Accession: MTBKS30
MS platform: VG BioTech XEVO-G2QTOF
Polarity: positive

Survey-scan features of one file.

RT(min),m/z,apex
2.57,335.105,3.3e2
2.57,139.039,2.3e2
2.57,337.087,1.5e2
2.58,335.114,3.8e2
2.58,128.950,2.5e2
2.60,308.094,1.2e2
2.60,169.975,2.8e2
2.60,748.158,1.2e2
2.61,111.020,2.5e2
2.61,113.059,1.9e2
2.61,155.070,1.3e2
2.61,447.110,4.0e2
2.61,382.061,2.5e2
2.61,186.954,1.8e2
2.61,762.092,1.6e2
2.62,710.191,3.5e2
2.62,154.991,1.6e2
2.62,141.958,2.5e2
2.62,171.995,1.8e2
2.62,153.092,1.2e2
2.62,325.070,4.4e2
2.62,182.984,2.3e2
2.62,317.097,2.2e2
2.62,171.991,2.1e2
2.62,127.074,1.5e2
2.63,518.129,4.4e2
2.63,707.178,4.2e2
2.63,312.161,1.4e2
2.64,449.040,4.7e2
2.64,408.007,3.3e2
2.64,273.061,2.5e2
2.64,516.115,1.7e2
2.65,288.018,3.8e2
2.65,710.215,2.5e2
2.65,156.104,2.0e2
2.65,137.058,1.6e2
2.65,148.062,1.3e2
2.66,763.109,4.8e2
2.66,762.106,4.5e2
2.66,298.096,3.9e2
2.66,273.056,2.7e2
2.66,129.054,1.6e2
2.66,157.052,1.6e2
2.66,760.093,1.4e2
2.67,551.118,3.1e2
2.67,710.183,2.1e2
2.67,761.117,1.8e2
2.67,731.179,1.5e2
2.68,239.093,4.9e2
2.68,391.038,4.7e2
2.68,394.067,3.4e2
2.68,1116.226,3.4e2
2.68,728.178,2.7e2
2.70,1117.185,4.4e2
2.70,135.044,3.4e2
2.70,871.232,2.4e2
2.70,1063.298,2.1e2
2.70,501.131,1.8e2
2.70,551.131,1.8e2
2.71,377.082,2.0e2
2.71,1471.277,1.5e2
2.71,151.078,1.2e2
2.75,747.137,2.3e2
2.75,853.217,2.3e2
2.75,374.081,1.7e2
2.75,708.193,1.5e2
2.75,449.046,1.4e2
2.75,209.044,1.3e2
2.75,148.059,1.2e2
2.76,202.948,1.8e2
2.77,705.167,3.5e2
2.77,710.201,2.9e2
2.77,166.086,1.6e2
2.77,487.125,1.2e2
2.78,447.111,4.1e2
2.78,287.110,2.0e2
2.78,308.092,1.3e2
2.79,705.178,2.0e2
2.79,89.508,1.3e2
2.80,559.196,4.8e2
2.80,162.054,4.5e2
2.80,531.149,1.9e2
2.80,609.307,1.8e2
2.80,159.093,1.7e2
2.81,281.099,2.8e2
2.82,413.145,4.5e2
2.82,209.091,2.0e2
2.83,128.954,1.3e2
2.83,723.207,1.2e2
2.84,130.966,4.5e2
2.84,344.117,2.8e2
2.84,708.183,1.9e2
2.84,179.027,2.7e2
2.84,341.083,2.7e2
2.84,169.976,2.7e2
2.84,202.953,2.5e2
2.84,295.059,1.8e2
2.85,341.088,4.2e2
2.85,141.960,1.9e2
2.88,195.068,3.3e2
2.88,693.196,2.3e2
2.88,344.099,1.3e2
2.89,242.139,3.0e2
2.89,487.151,2.2e2
2.90,195.061,3.2e2
2.90,693.206,2.0e2
2.91,517.142,3.9e2
2.91,112.016,1.2e2
2.92,811.154,1.9e2
2.93,709.217,3.1e2
2.93,414.071,2.8e2
2.93,301.036,1.3e2
2.93,800.192,1.2e2
2.94,707.196,3.3e2
2.94,182.985,2.7e2
2.94,935.264,2.4e2
2.94,1481.426,1.3e2
2.95,447.112,2.2e2
2.95,406.086,1.7e2
2.95,154.991,1.4e2
2.96,689.182,1.9e2
2.96,407.134,1.6e2
2.96,111.017,2.2e2
2.97,110.021,2.9e2
2.97,710.211,2.5e2
2.97,186.957,2.1e2
2.98,205.122,1.3e2
2.98,387.201,3.5e2
2.98,339.043,2.5e2
2.98,707.168,1.9e2
2.98,180.103,1.5e2
2.98,308.088,1.4e2
2.99,139.039,3.0e2
2.99,339.058,1.4e2
3.02,111.021,3.9e2
3.02,110.019,3.1e2
3.02,130.159,2.7e2
3.02,89.506,1.9e2
3.02,153.126,1.4e2
3.04,776.195,2.7e2
3.04,784.168,2.5e2
3.04,795.193,2.4e2
3.04,521.197,2.0e2
3.04,377.070,1.9e2
3.04,318.160,1.8e2
3.05,1154.792,1.3e2
3.05,147.928,1.3e2
3.06,795.171,4.9e2
3.06,209.155,3.3e2
3.06,596.160,2.5e2
3.06,613.175,2.4e2
3.06,796.161,1.3e2
3.08,920.289,2.5e2
3.08,353.085,2.2e2
3.08,130.968,1.4e2
3.08,583.125,1.2e2
3.09,191.141,4.4e2
3.09,393.063,3.4e2
3.09,773.204,1.9e2
3.09,154.991,1.3e2
3.09,796.203,1.2e2
3.10,182.987,1.4e2
3.16,919.269,5.1e2
3.16,787.232,3.9e2
3.16,426.228,3.1e2
3.16,141.958,1.5e2
3.17,179.035,1.4e2
3.17,145.049,1.3e2
3.19,707.180,1.5e2
3.20,362.125,3.8e2
3.20,510.268,3.5e2
3.20,495.723,1.6e2
3.22,414.183,3.4e2
3.22,186.054,1.8e2
3.23,790.137,3.5e2
3.23,517.132,1.9e2
3.23,552.737,1.7e2
3.23,167.105,1.3e2
3.24,709.193,3.0e2
3.24,330.815,1.6e2
3.25,416.702,2.1e2
3.25,128.953,1.3e2
3.28,442.113,3.4e2
3.28,408.180,2.3e2
3.28,127.073,1.9e2
3.28,517.149,1.9e2
3.28,147.116,1.7e2
3.29,145.050,2.1e2
3.29,456.067,2.0e2
3.29,191.144,1.5e2
3.29,163.061,1.4e2
3.29,949.261,3.6e2
3.29,314.073,1.4e2
3.29,375.138,1.4e2
3.30,182.081,3.3e2
3.30,302.128,2.6e2
3.30,194.057,2.0e2
3.30,140.071,2.0e2
3.30,127.038,1.8e2
3.31,206.081,3.0e2
3.31,397.080,1.9e2
3.31,127.076,1.8e2
3.31,202.952,1.2e2
3.31,608.305,1.2e2
3.32,402.177,3.6e2
3.32,307.101,1.3e2
3.32,307.089,2.3e2
3.32,202.948,1.3e2
3.33,393.073,1.7e2
3.33,626.300,1.4e2
3.33,396.077,2.5e2
3.33,171.022,2.5e2
3.33,359.169,2.0e2
3.33,141.957,1.8e2
3.33,429.040,1.5e2
3.33,191.108,1.5e2
3.34,427.131,3.5e2
3.34,169.977,2.6e2
3.34,130.051,1.7e2
3.34,111.044,1.6e2
3.34,139.041,1.6e2
3.35,227.127,3.8e2
3.35,481.180,2.8e2
3.35,355.101,2.3e2
3.35,375.062,2.2e2
3.35,374.077,1.9e2
3.35,149.097,1.2e2
3.35,111.021,3.0e2
3.35,209.118,2.9e2
3.36,185.118,1.7e2
3.36,157.051,1.6e2
3.36,129.054,1.5e2
3.36,171.141,1.5e2
3.36,199.132,1.3e2
3.36,171.993,2.2e2
3.36,527.145,1.5e2
3.36,422.239,1.4e2
3.37,307.093,2.6e2
3.37,133.101,2.5e2
3.37,192.144,1.2e2
3.37,197.117,4.8e2
3.37,111.018,3.4e2
3.37,141.090,1.4e2
3.37,153.127,1.2e2
3.38,624.284,2.9e2
3.38,186.957,2.3e2
3.38,371.198,1.4e2
3.38,174.135,1.3e2
3.38,186.954,2.8e2
3.38,192.150,1.2e2
3.39,171.101,4.0e2
3.39,151.112,3.2e2
3.39,434.271,3.1e2
3.39,154.988,1.9e2
3.39,193.154,1.4e2
3.39,165.092,1.2e2
3.39,151.109,3.4e2
3.39,181.048,2.7e2
3.39,419.695,2.0e2
3.39,153.091,2.0e2
3.39,442.123,1.7e2
3.40,167.142,4.1e2
3.40,709.214,2.0e2
3.40,112.018,1.6e2
3.40,185.117,1.3e2
3.41,432.193,1.6e2
3.41,171.995,1.5e2
3.41,371.212,1.4e2
3.43,529.286,2.2e2
3.43,89.505,1.2e2
3.44,319.042,2.8e2
3.44,628.159,2.0e2
3.44,167.107,1.3e2
3.44,426.090,1.3e2
3.44,240.159,3.7e2
3.44,147.043,2.8e2
3.44,510.265,1.8e2
3.44,528.285,3.1e2
3.44,175.075,1.8e2
3.44,183.097,1.2e2
3.45,130.966,4.7e2
3.45,627.151,3.0e2
3.45,341.137,2.9e2
3.45,388.202,2.5e2
3.45,409.183,2.1e2
3.45,135.119,3.5e2
3.45,369.182,2.0e2
3.45,95.085,1.9e2
3.45,433.261,1.6e2
3.45,283.061,1.4e2
3.45,517.126,1.2e2
3.46,330.192,3.8e2
3.46,151.147,2.0e2
3.46,370.195,1.9e2
3.46,227.161,4.0e2
3.47,451.155,4.2e2
3.47,202.950,2.0e2
3.47,154.990,1.6e2
3.47,171.993,1.4e2
3.47,142.121,1.4e2
3.47,216.120,1.2e2
3.47,161.132,5.0e2
3.47,135.115,4.1e2
3.47,441.127,2.4e2
3.47,147.119,2.4e2
3.47,113.060,2.2e2
3.47,295.104,1.8e2
3.47,426.168,1.6e2
3.47,389.207,1.5e2
3.48,949.242,3.0e2
3.48,123.081,2.8e2
3.48,427.146,2.1e2
3.48,421.152,3.7e2
3.48,949.265,2.2e2
3.48,400.222,1.8e2
3.48,165.089,1.8e2
3.49,421.136,3.1e2
3.49,369.190,3.0e2
3.49,393.125,1.7e2
3.49,330.192,2.6e2
3.49,162.134,1.4e2
3.50,595.161,1.3e2
3.51,215.071,3.4e2
3.51,167.107,1.6e2
3.51,727.286,1.2e2
3.52,189.132,3.6e2
3.52,169.979,2.9e2
3.52,147.042,3.8e2
3.53,293.100,3.0e2
3.53,480.161,2.4e2
3.53,626.312,2.3e2
3.53,107.086,2.0e2
3.53,758.224,1.7e2
3.53,186.954,1.7e2
3.53,480.178,1.3e2
3.54,409.119,1.9e2
3.54,191.142,4.4e2
3.54,359.166,4.2e2
3.54,626.294,2.3e2
3.54,112.019,1.4e2
3.55,165.094,1.4e2
3.55,734.333,1.6e2
3.55,127.073,1.2e2
3.56,757.214,2.0e2
3.56,920.241,1.6e2
3.56,133.100,1.5e2
3.56,920.266,2.7e2
3.56,158.003,1.4e2
3.59,202.950,2.2e2
3.59,421.146,2.0e2
3.59,337.085,1.8e2
3.59,308.088,1.3e2
3.59,480.171,2.5e2
3.59,295.097,2.4e2
3.59,337.094,2.4e2
3.59,919.262,2.3e2
3.59,464.166,1.9e2
3.59,153.056,1.6e2
3.60,169.980,2.2e2
3.60,401.160,1.2e2
3.60,627.166,3.4e2
3.60,189.126,3.2e2
3.60,153.053,2.9e2
3.60,480.185,2.0e2
3.60,469.126,1.3e2
3.60,434.212,1.3e2
3.61,182.982,2.5e2
3.61,207.143,1.6e2
3.61,517.143,2.6e2
3.61,295.106,2.2e2
3.61,102.033,1.2e2
3.61,169.084,2.0e2
3.62,207.133,1.9e2
3.62,627.155,4.8e2
3.62,409.114,2.0e2
3.62,158.003,1.6e2
3.63,191.142,1.7e2
3.63,480.163,1.5e2
3.63,141.957,1.2e2
3.63,111.019,4.5e2
3.63,199.986,1.3e2
3.63,224.165,3.5e2
3.63,368.182,2.4e2
3.63,117.091,2.2e2
3.63,356.198,1.8e2
3.63,169.967,1.2e2
3.64,384.226,4.8e2
3.64,325.070,3.4e2
3.64,202.949,1.7e2
3.64,110.018,3.3e2
3.64,355.114,1.5e2
3.65,517.140,4.0e2
3.65,207.137,2.2e2
3.65,361.096,1.3e2
3.65,384.214,3.2e2
3.65,344.087,3.1e2
3.65,128.950,2.6e2
3.65,195.066,2.5e2
3.65,181.046,1.5e2
3.65,142.093,1.5e2
